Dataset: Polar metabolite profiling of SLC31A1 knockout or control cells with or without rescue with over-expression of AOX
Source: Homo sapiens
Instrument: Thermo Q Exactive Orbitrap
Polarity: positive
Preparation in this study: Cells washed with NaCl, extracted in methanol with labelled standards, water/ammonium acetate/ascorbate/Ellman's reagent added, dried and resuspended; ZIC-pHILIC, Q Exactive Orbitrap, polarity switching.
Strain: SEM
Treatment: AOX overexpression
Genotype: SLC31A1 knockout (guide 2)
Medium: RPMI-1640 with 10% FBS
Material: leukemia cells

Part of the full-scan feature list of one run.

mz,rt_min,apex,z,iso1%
184.108,11.13,1.1e7,1,9
277.102,11.13,4.9e5,1,13
404.024,11.21,2.3e6,1,9
346.087,11.24,4.8e5,1,12
364.098,11.34,2.2e6,1,12
347.071,11.36,2.6e6,1,12
164.067,11.42,1.1e6,1,4
123.040,11.42,7.5e5,1,5
195.025,11.42,6.6e5,-,-
307.076,11.47,7.4e5,1,12
366.065,11.47,5.1e5,1,15
322.076,11.57,7.3e5,1,11
201.040,11.70,7.1e5,1,9
364.098,11.77,2.5e6,1,13
164.103,11.77,1.6e6,1,5
444.030,11.80,3.2e6,1,11
307.076,11.82,5.3e5,1,11
363.066,11.90,5.0e5,-,-
361.039,11.98,9.3e5,1,15
378.065,11.98,5.9e5,1,15
383.021,11.98,4.6e5,1,17
480.097,12.16,5.2e5,1,20
402.086,12.21,5.3e5,1,15
133.097,12.49,5.6e5,1,7
366.065,12.69,8.6e5,1,14
101.071,12.72,3.2e6,-,-
101.071,12.95,8.4e6,-,-
100.087,13.08,3.4e6,-,-
101.071,13.11,1.1e7,1,5
100.087,13.29,4.5e6,1,4
322.076,13.34,6.2e6,1,12
344.057,13.34,4.2e6,1,12
203.103,13.34,7.7e5,1,9
367.133,13.34,6.6e5,1,16
360.032,13.34,6.2e5,-,-
304.065,13.34,6.0e5,1,12
665.126,13.34,5.5e5,1,27
230.113,13.34,4.8e5,-,-
101.071,13.52,7.2e6,-,-
100.087,13.52,4.1e6,-,-
137.103,13.60,9.7e5,-,-
130.086,13.60,5.5e5,1,6
155.127,13.62,1.9e6,-,-
175.119,13.83,3.4e6,-,-
175.119,14.11,3.7e7,1,7
185.127,14.14,1.2e7,1,0
184.124,14.14,5.4e5,-,-
176.116,14.14,5.3e5,1,7
130.050,14.29,1.1e6,-,-
184.073,14.29,9.6e5,-,-
148.060,14.29,8.0e5,-,-
185.092,14.29,6.6e5,1,8
101.071,14.34,3.4e6,-,-
164.103,15.43,7.6e5,-,-
164.103,16.05,1.1e6,-,-
176.103,16.39,1.2e6,1,7
164.103,16.59,1.4e6,-,-
164.103,16.70,1.6e6,-,-
164.103,16.88,2.0e6,-,-
146.165,17.30,7.5e5,-,-
165.087,17.32,8.6e6,1,6
168.946,17.61,1.4e6,-,-
129.957,17.81,2.9e6,-,-
130.958,17.81,1.8e6,-,-
128.914,17.86,1.1e6,-,-
128.957,17.88,2.4e6,-,-
82.026,17.88,5.3e5,-,-
128.945,17.88,4.9e5,-,-
716.825,17.91,4.0e6,-,-
800.806,17.91,2.8e6,-,-
884.788,17.91,2.5e6,1,15
968.769,17.91,2.0e6,-,-
420.866,17.91,1.6e6,-,-
778.823,17.91,1.1e6,1,19
811.798,17.91,1.0e6,-,-
128.992,17.91,9.8e5,-,-
169.980,17.91,7.7e5,-,-
862.804,17.91,6.1e5,-,-
612.833,17.91,4.9e5,-,-
946.786,17.91,4.9e5,-,-
446.845,17.93,2.0e7,-,-
548.866,17.93,4.4e6,-,-
252.928,17.93,4.1e6,1,3
128.948,17.93,2.6e6,-,-
720.770,17.93,1.6e6,1,12
146.165,17.93,1.2e6,-,-
274.935,17.93,1.2e6,-,-
128.947,17.93,1.2e6,-,-
674.831,17.93,6.7e5,-,-
948.758,17.93,6.6e5,-,-
84.963,17.93,5.6e5,-,-
833.781,17.93,5.6e5,-,-
442.899,17.93,4.9e5,-,-
168.946,17.95,4.1e7,1,1
318.899,17.95,1.5e7,1,4
296.917,17.95,8.6e6,1,4
380.899,17.95,4.4e6,1,7
212.936,17.95,2.8e6,-,-
906.771,17.95,2.5e6,1,12
804.753,17.95,1.1e6,1,21
698.760,17.95,1.0e6,-,-
769.804,17.95,9.2e5,1,15
844.767,17.95,8.9e5,1,17
685.823,17.95,7.9e5,-,-
864.777,17.95,7.6e5,1,30
707.806,17.95,7.6e5,-,-
749.794,17.95,7.6e5,-,-
665.817,17.95,7.2e5,-,-
758.812,17.95,6.8e5,-,-
581.836,17.95,4.9e5,-,-
917.763,17.95,4.9e5,-,-
128.953,17.98,3.2e8,1,1
234.918,17.98,1.0e8,1,3
274.910,17.98,9.1e7,-,-
340.881,17.98,5.1e7,1,4
380.873,17.98,3.1e7,1,4
486.838,17.98,1.1e7,1,5
402.881,17.98,1.0e7,1,6
552.811,17.98,8.4e6,1,7
570.845,17.98,5.7e6,-,-
508.846,17.98,4.8e6,1,8
592.827,17.98,4.2e6,1,7
676.804,17.98,3.8e6,1,11
614.806,17.98,3.7e6,1,9
314.902,17.98,3.6e6,-,-
658.771,17.98,3.2e6,1,8
698.787,17.98,2.9e6,1,13
822.789,17.98,2.4e6,1,14
694.841,17.98,1.9e6,1,12
782.768,17.98,1.7e6,1,17
354.894,17.98,1.3e6,-,-
826.735,17.98,8.0e5,-,-
937.773,17.98,8.0e5,1,28
842.794,17.98,7.2e5,-,-
791.787,17.98,6.3e5,-,-
605.790,17.98,5.9e5,-,-
643.834,17.98,5.4e5,-,-
717.828,17.98,5.4e5,-,-
718.797,17.98,5.0e5,-,-
424.863,18.00,9.9e6,1,5
654.826,18.00,4.8e6,1,11
632.843,18.00,4.3e6,1,9
738.808,18.00,2.9e6,1,11
610.860,18.00,1.7e6,1,13
358.891,18.00,1.6e6,-,-
760.785,18.00,1.5e6,1,15
276.914,18.00,1.5e6,-,-
990.753,18.00,1.4e6,-,-
447.848,18.00,1.0e6,-,-
727.816,18.00,8.4e5,-,-
780.796,18.00,7.8e5,-,-
742.753,18.00,6.9e5,-,-
926.781,18.00,6.1e5,-,-
209.973,18.00,5.8e5,-,-
448.849,18.00,5.4e5,-,-
687.795,18.00,5.0e5,-,-
104.008,18.00,4.9e5,-,-
549.870,18.00,4.8e5,1,37
208.938,18.03,7.5e6,-,-
464.881,18.03,5.9e6,1,8
526.883,18.03,4.9e6,1,10
530.829,18.03,3.8e6,-,-
636.789,18.03,3.2e6,1,10
592.801,18.03,3.0e6,1,8
928.755,18.03,1.3e6,1,14
358.917,18.03,1.2e6,-,-
764.730,18.03,1.1e6,-,-
128.915,18.03,1.1e6,-,-
853.786,18.03,9.1e5,-,-
234.905,18.03,7.5e5,-,-
696.814,18.03,7.0e5,-,-
105.042,18.03,6.7e5,-,-
128.961,18.03,6.4e5,-,-
979.761,18.03,6.2e5,-,-
954.678,18.03,6.1e5,-,-
866.751,18.03,5.2e5,-,-
486.864,18.05,6.3e6,-,-
275.913,18.05,2.4e6,-,-
895.779,18.05,8.2e5,-,-
382.877,18.05,7.8e5,-,-
316.919,18.05,6.1e5,-,-
950.731,18.05,5.5e5,-,-
250.949,18.05,5.3e5,-,-
234.908,18.08,6.5e5,-,-
634.815,18.08,6.0e5,-,-
571.848,18.08,4.9e5,-,-
128.949,18.10,2.2e6,-,-
128.992,18.10,1.0e6,-,-
128.913,18.17,6.3e5,-,-
502.812,18.32,6.7e5,-,-
440.837,18.32,5.0e5,-,-
290.884,18.35,6.6e6,1,3
356.855,18.35,3.1e6,1,4
396.847,18.35,1.9e6,1,5
462.819,18.35,1.0e6,-,-
418.855,18.35,7.0e5,-,-
480.856,18.35,5.4e5,1,8
129.139,18.35,4.8e5,1,9
250.891,18.37,9.1e6,1,2
184.920,18.37,4.5e6,1,1
